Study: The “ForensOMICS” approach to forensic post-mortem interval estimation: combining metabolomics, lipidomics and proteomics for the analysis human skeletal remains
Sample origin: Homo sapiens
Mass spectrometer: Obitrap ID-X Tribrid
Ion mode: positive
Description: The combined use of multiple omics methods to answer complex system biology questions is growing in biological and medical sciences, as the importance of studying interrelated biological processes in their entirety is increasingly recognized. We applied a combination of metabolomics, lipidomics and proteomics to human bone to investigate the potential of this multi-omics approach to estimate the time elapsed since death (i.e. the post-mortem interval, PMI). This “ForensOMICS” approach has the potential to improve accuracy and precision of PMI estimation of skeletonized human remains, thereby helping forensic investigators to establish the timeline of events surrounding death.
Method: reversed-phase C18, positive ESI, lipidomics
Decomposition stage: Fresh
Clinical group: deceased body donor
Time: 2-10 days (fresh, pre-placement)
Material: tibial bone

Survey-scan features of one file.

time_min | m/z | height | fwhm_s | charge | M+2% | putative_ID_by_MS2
10.46 | 984.819 | 2.0e6 | 37 | 1 | - |
10.47 | 650.644 | 5.7e7 | 5 | 1 | 11 | Cer 42:1;O2, C42H83NO3 [M+H]+
10.47 | 632.633 | 1.5e7 | 6 | 1 | - | C42H82NO2+
10.52 | 367.336 | 1.6e7 | 5 | 1 | 2 |
10.52 | 369.352 | 1.2e7 | 6 | 1 | 5 | C27H45+
10.52 | 647.576 | 7.2e6 | 6 | 1 | 14 |
10.52 | 682.613 | 2.6e6 | 5 | 1 | - |
10.53 | 710.644 | 1.6e7 | 6 | 1 | 15 |
10.53 | 736.645 | 3.0e6 | 8 | - | - |
10.54 | 855.742 | 6.7e6 | 9 | 1 | 20 | C55H98O6 [M+H]+
10.54 | 864.763 | 6.5e6 | 12 | 1 | - |
10.54 | 664.602 | 3.9e6 | 6 | 1 | 12 | CE 18:3, C45H74O2 [M+NH4]+
10.54 | 687.568 | 2.7e6 | 6 | 1 | - |
10.56 | 890.779 | 4.9e7 | 9 | 1 | 22 |
10.56 | 762.660 | 2.5e6 | 7 | 1 | - | TG 44:3, C47H84O6 [M+NH4]+
10.56 | 836.732 | 1.5e6 | 7 | 1 | - |
10.57 | 916.794 | 5.2e7 | 11 | 1 | - | C57H106NO7+
10.57 | 944.825 | 2.5e7 | 11 | 1 | - |
10.57 | 881.758 | 7.2e6 | 10 | 1 | 21 | C57H100O6 [M+H]+
10.57 | 921.749 | 5.0e6 | 12 | - | - |
10.57 | 895.734 | 4.6e6 | 11 | 1 | - |
10.57 | 863.751 | 1.9e6 | 13 | - | - |
10.59 | 862.748 | 3.5e6 | 14 | - | - |
10.59 | 922.753 | 3.0e6 | 11 | - | - |
10.61 | 966.809 | 3.3e6 | 15 | 1 | - |
10.61 | 788.675 | 1.6e6 | 7 | 1 | - |
10.62 | 708.628 | 9.8e6 | 7 | 1 | - |
10.62 | 663.570 | 9.4e6 | 5 | 1 | 12 |
10.65 | 871.737 | 1.6e6 | 12 | 1 | - |
10.66 | 652.659 | 1.9e6 | 4 | 1 | 15 | Cer 42:0;O2, C42H85NO3 [M+H]+
10.66 | 897.750 | 1.8e6 | 27 | - | - |
10.67 | 986.834 | 1.6e6 | 26 | 1 | - |
10.73 | 664.660 | 2.0e6 | 5 | 1 | 12 | Cer 43:1;O2, C43H85NO3 [M+H]+
10.76 | 942.809 | 1.2e7 | 14 | 1 | - |
10.76 | 888.763 | 8.5e6 | 14 | 1 | - | C55H98O7 [M+NH4]+
10.76 | 915.782 | 6.8e6 | 14 | - | - |
10.76 | 908.789 | 4.8e6 | 14 | 1 | 25 | C55H106NO8+
10.78 | 919.734 | 1.8e6 | 12 | 1 | - |
10.79 | 914.779 | 1.1e7 | 13 | - | - | C57H104NO7+
10.79 | 937.822 | 2.0e6 | 15 | - | - |
10.80 | 968.825 | 4.4e6 | 26 | 1 | - |
10.83 | 971.844 | 1.5e6 | 22 | - | - |
10.86 | 934.805 | 1.1e7 | 11 | 1 | - | C57H104O8 [M+NH4]+
10.86 | 962.836 | 8.3e6 | 9 | 1 | 26 |
10.86 | 939.761 | 2.2e6 | 10 | 1 | - |
10.89 | 920.822 | 7.2e6 | 17 | 1 | 14 |
10.89 | 894.805 | 1.6e6 | 13 | 1 | - |
10.93 | 946.841 | 9.2e6 | 14 | 1 | 21 |
10.93 | 923.765 | 2.1e6 | 15 | 1 | 19 |
10.93 | 712.645 | 2.1e6 | 5 | 1 | 15 |
10.95 | 766.689 | 5.2e6 | 8 | 1 | 13 |
10.95 | 739.664 | 3.6e6 | 6 | 1 | 25 |
10.98 | 738.660 | 6.9e6 | 6 | - | - |
10.98 | 678.675 | 1.9e6 | 5 | 1 | 12 | Cer 44:1;O2, C44H87NO3 [M+H]+
10.99 | 764.676 | 1.0e7 | 7 | 1 | - |
10.99 | 793.710 | 3.6e6 | 7 | 1 | 8 |
11.03 | 800.675 | 1.9e6 | 5 | 1 | - | C50H90NO6+
11.03 | 828.706 | 1.5e6 | 5 | 1 | 19 |
11.04 | 918.810 | 1.7e7 | 18 | 1 | - |
11.04 | 790.691 | 1.4e7 | 7 | 1 | - | TG 46:3, C49H88O6 [M+NH4]+
11.04 | 890.779 | 1.1e7 | 10 | 1 | - | C55H100O7 [M+NH4]+
11.04 | 792.705 | 7.8e6 | 7 | - | - |
11.04 | 818.720 | 7.7e6 | 9 | 1 | 16 |
11.04 | 864.764 | 5.1e6 | 6 | 1 | - |
11.04 | 893.798 | 4.3e6 | 18 | - | - |
11.04 | 895.735 | 1.7e6 | 10 | 1 | - |
11.08 | 816.707 | 1.1e7 | 8 | 1 | - |
11.13 | 842.721 | 6.2e6 | 8 | 1 | - | TG 50:5, C53H92O6 [M+NH4]+
11.13 | 844.736 | 6.1e6 | 8 | 1 | 19 |
11.13 | 945.829 | 5.7e6 | 12 | - | - |
11.14 | 871.756 | 2.4e6 | 7 | 1 | 11 |
11.18 | 870.751 | 3.7e6 | 9 | - | - |
11.24 | 778.691 | 1.4e6 | 8 | 1 | - | TG 45:2, C48H88O6 [M+NH4]+
11.25 | 710.644 | 2.4e6 | 6 | - | - |
11.30 | 922.777 | 2.8e6 | 14 | 1 | 46 |
11.30 | 804.707 | 1.8e6 | 5 | 1 | - | TG 47:3, C50H90O6 [M+NH4]+
11.38 | 868.738 | 4.0e6 | 6 | 1 | - |
11.38 | 896.766 | 3.0e6 | 6 | 1 | 26 |
11.41 | 894.753 | 3.8e6 | 9 | 1 | - |
11.41 | 880.716 | 1.5e6 | 5 | 1 | 16 |
11.45 | 766.691 | 2.1e7 | 5 | 1 | 22 | TG 44:1, C47H88O6 [M+NH4]+
11.45 | 794.718 | 1.4e7 | 7 | 1 | 12 |
11.45 | 740.676 | 4.4e6 | 5 | 1 | 15 |
11.45 | 771.646 | 2.1e6 | 5 | 1 | 14 |
11.47 | 792.707 | 4.8e7 | 7 | 1 | - |
11.47 | 892.794 | 1.2e7 | 6 | 1 | 25 |
11.47 | 920.823 | 9.9e6 | 7 | 1 | 16 |
11.47 | 797.662 | 3.2e6 | 7 | 1 | - |
11.48 | 820.734 | 2.3e7 | 8 | 1 | 14 |
11.48 | 918.810 | 1.2e7 | 7 | 1 | - | C57H104O7 [M+NH4]+
11.48 | 946.841 | 7.0e6 | 7 | 1 | - |
11.51 | 824.681 | 2.3e6 | 8 | 1 | - |
11.52 | 818.722 | 7.4e7 | 6 | 1 | - |
11.53 | 823.677 | 4.2e6 | 8 | - | - |
11.54 | 844.737 | 6.9e7 | 8 | 1 | - | TG 50:4, C53H94O6 [M+NH4]+
11.54 | 873.771 | 1.5e7 | 8 | 1 | 7 |
11.54 | 849.692 | 4.3e6 | 8 | - | - |
11.57 | 850.696 | 3.0e6 | 7 | - | - |
11.61 | 870.753 | 7.2e7 | 7 | 1 | - |
11.61 | 898.782 | 3.1e7 | 8 | 1 | 19 |
11.61 | 875.708 | 3.6e6 | 9 | 1 | 20 |
11.61 | 804.779 | 2.1e6 | 4 | 1 | 12 |
11.65 | 896.769 | 3.4e7 | 7 | 1 | - | TG 54:6, C57H98O6 [M+NH4]+
11.65 | 902.727 | 1.7e6 | 8 | - | - |
11.66 | 924.799 | 1.5e7 | 8 | - | - |
11.66 | 926.806 | 3.4e6 | 8 | 1 | - |
11.68 | 901.724 | 2.6e6 | 8 | - | - |
11.69 | 925.802 | 9.4e6 | 8 | - | - |
11.69 | 920.769 | 4.5e6 | 5 | 1 | - |
11.69 | 780.707 | 3.5e6 | 5 | 1 | 21 | TG 45:1, C48H90O6 [M+NH4]+
11.69 | 946.784 | 2.4e6 | 5 | 1 | - |
11.69 | 948.798 | 2.1e6 | 5 | 1 | - |
11.72 | 806.722 | 7.6e6 | 7 | 1 | - | TG 47:2, C50H92O6 [M+NH4]+
11.72 | 834.751 | 4.9e6 | 7 | 1 | 13 |
11.74 | 832.738 | 9.5e6 | 7 | 1 | - | TG 49:3, C52H94O6 [M+NH4]+
11.75 | 860.767 | 6.6e6 | 7 | 1 | 16 |
11.81 | 858.753 | 1.1e7 | 7 | 1 | - | TG 51:4, C54H96O6 [M+NH4]+
11.81 | 886.783 | 6.1e6 | 7 | 1 | 22 |
11.81 | 884.769 | 4.7e6 | 6 | 1 | - |
11.81 | 912.800 | 2.4e6 | 6 | 1 | 21 | C58H102O6 [M+NH4]+
11.85 | 896.769 | 2.3e7 | 9 | 1 | - |
11.85 | 870.753 | 1.5e7 | 5 | 1 | - |
11.85 | 924.797 | 1.4e7 | 7 | - | - |
11.85 | 948.800 | 4.0e6 | 4 | 1 | - |
11.85 | 976.831 | 1.7e6 | 4 | 1 | - |
11.85 | 902.727 | 1.5e6 | 7 | - | - |
11.87 | 927.739 | 1.9e6 | 5 | 1 | 21 |
11.88 | 950.814 | 8.3e6 | 5 | 1 | 27 |
11.89 | 922.784 | 2.6e7 | 6 | 1 | - |
11.92 | 768.706 | 9.0e6 | 5 | 1 | 16 |
11.92 | 799.677 | 2.4e6 | 4 | 1 | 17 |
11.92 | 862.783 | 1.5e6 | 5 | 1 | - |
11.93 | 820.737 | 1.8e8 | 6 | 1 | 23 | TG 48:2, C51H94O6 [M+NH4]+
11.93 | 794.722 | 7.5e7 | 5 | 1 | 17 |
11.93 | 849.768 | 2.5e7 | 8 | 1 | 7 |
11.93 | 825.693 | 6.1e6 | 5 | 1 | 16 | C51H94O6 [M+Na]+
11.94 | 920.826 | 1.5e6 | 5 | 1 | 28 | C57H110NO7+
11.96 | 888.798 | 1.5e6 | 9 | 1 | - |
11.96 | 848.762 | 7.0e7 | 8 | - | - |
11.96 | 876.789 | 9.6e6 | 10 | 1 | 4 |
11.96 | 851.708 | 5.0e6 | 9 | 1 | - | C53H96O6 [M+Na]+
11.99 | 846.753 | 3.0e8 | 8 | 1 | - | TG 50:3, C53H96O6 [M+NH4]+
12.03 | 872.768 | 3.9e8 | 7 | 1 | 24 |
12.04 | 901.800 | 3.8e7 | 7 | 1 | 8 |
12.04 | 877.724 | 6.7e6 | 10 | 1 | 21 |
12.06 | 898.784 | 2.4e8 | 6 | 1 | - | TG 54:5, C57H100O6 [M+NH4]+
12.06 | 927.818 | 2.2e7 | 8 | 1 | 9 |
12.08 | 926.815 | 3.5e7 | 8 | - | - |
12.08 | 903.739 | 5.1e6 | 9 | 1 | 20 | C57H100O6 [M+Na]+
12.08 | 940.829 | 1.5e6 | 8 | - | - |
12.10 | 922.784 | 7.7e6 | 5 | 1 | - |
12.10 | 948.800 | 3.0e6 | 6 | 1 | - |
12.10 | 896.769 | 1.8e6 | 5 | - | - | TG 54:6, C57H98O6 [M+NH4]+
12.17 | 808.738 | 9.9e6 | 6 | 1 | 19 |
12.18 | 834.753 | 2.4e7 | 8 | 1 | 29 | TG 49:2, C52H96O6 [M+NH4]+
12.19 | 839.708 | 1.7e6 | 7 | 1 | 18 | C52H96O6 [M+Na]+
12.22 | 860.769 | 4.3e7 | 6 | 1 | - | TG 51:3, C54H98O6 [M+NH4]+
12.22 | 865.724 | 2.9e6 | 7 | 1 | 22 | C54H98O6 [M+Na]+
12.22 | 888.798 | 1.8e7 | 6 | 1 | 18 |
12.23 | 886.784 | 2.1e7 | 6 | 1 | - |
12.23 | 914.815 | 7.3e6 | 6 | 1 | 23 |
12.27 | 950.816 | 8.5e6 | 7 | 1 | - | TG 58:7, C61H104O6 [M+NH4]+
12.27 | 978.846 | 2.6e6 | 6 | 1 | 33 |
12.29 | 929.755 | 2.6e6 | 7 | - | - |
12.31 | 924.800 | 3.9e7 | 7 | 1 | - | TG 56:6, C59H102O6 [M+NH4]+
12.31 | 898.784 | 3.6e7 | 4 | 1 | - | TG 54:5, C57H100O6 [M+NH4]+
12.31 | 952.830 | 1.3e7 | 6 | 1 | 23 |
12.31 | 903.740 | 2.5e6 | 5 | 1 | 25 | C57H100NaO6+
12.31 | 930.759 | 2.0e6 | 7 | 1 | 9 |
12.38 | 878.801 | 8.6e6 | 10 | 1 | - |
12.38 | 853.723 | 5.7e6 | 6 | 1 | 17 | C53H98O6 [M+Na]+
12.39 | 890.813 | 1.9e6 | 5 | 1 | - |
12.39 | 827.709 | 1.7e6 | 5 | 1 | - |
12.42 | 848.768 | 3.4e8 | 7 | 1 | 20 | TG 50:2, C53H98O6 [M+NH4]+
12.42 | 822.753 | 1.1e8 | 5 | 1 | 17 | TG 48:1, C51H96O6 [M+NH4]+
12.42 | 796.737 | 6.4e6 | 6 | 1 | 14 | TG 46:0, C49H94O6 [M+NH4]+
12.45 | 769.546 | 4.2e6 | 3 | - | - |
12.45 | 575.503 | 1.9e6 | 7 | 1 | - |
12.45 | 857.597 | 1.6e6 | 4 | 1 | - |
12.45 | 874.784 | 6.0e8 | 8 | 1 | 22 |
12.45 | 814.074 | 1.8e6 | 6 | 2 | - |
12.45 | 835.585 | 1.6e6 | 7 | 1 | - |
12.45 | 777.544 | 1.5e6 | 4 | 1 | - |
12.46 | 882.121 | 1.9e6 | 3 | - | - |
12.47 | 900.799 | 4.2e8 | 6 | 1 | 29 |
12.47 | 867.531 | 1.7e6 | 4 | - | - |
12.47 | 601.518 | 1.5e6 | 6 | - | - |
12.48 | 904.819 | 1.2e7 | 12 | - | - |
12.48 | 880.742 | 3.6e6 | 14 | - | - |
12.48 | 874.682 | 3.0e6 | 9 | - | - |
12.50 | 903.814 | 4.1e7 | 9 | - | - |
12.50 | 928.830 | 3.5e7 | 10 | 1 | 21 |
12.50 | 879.739 | 6.1e6 | 14 | - | - |
12.50 | 905.824 | 2.8e6 | 10 | - | - |
12.50 | 900.884 | 2.2e6 | 6 | 1 | - |
12.50 | 942.845 | 1.5e6 | 8 | - | - |
12.51 | 905.754 | 4.9e6 | 11 | - | - |
12.55 | 927.818 | 1.2e7 | 12 | - | - |
12.57 | 906.757 | 2.9e6 | 10 | 1 | - |
12.57 | 810.753 | 1.6e6 | 11 | 1 | 24 |
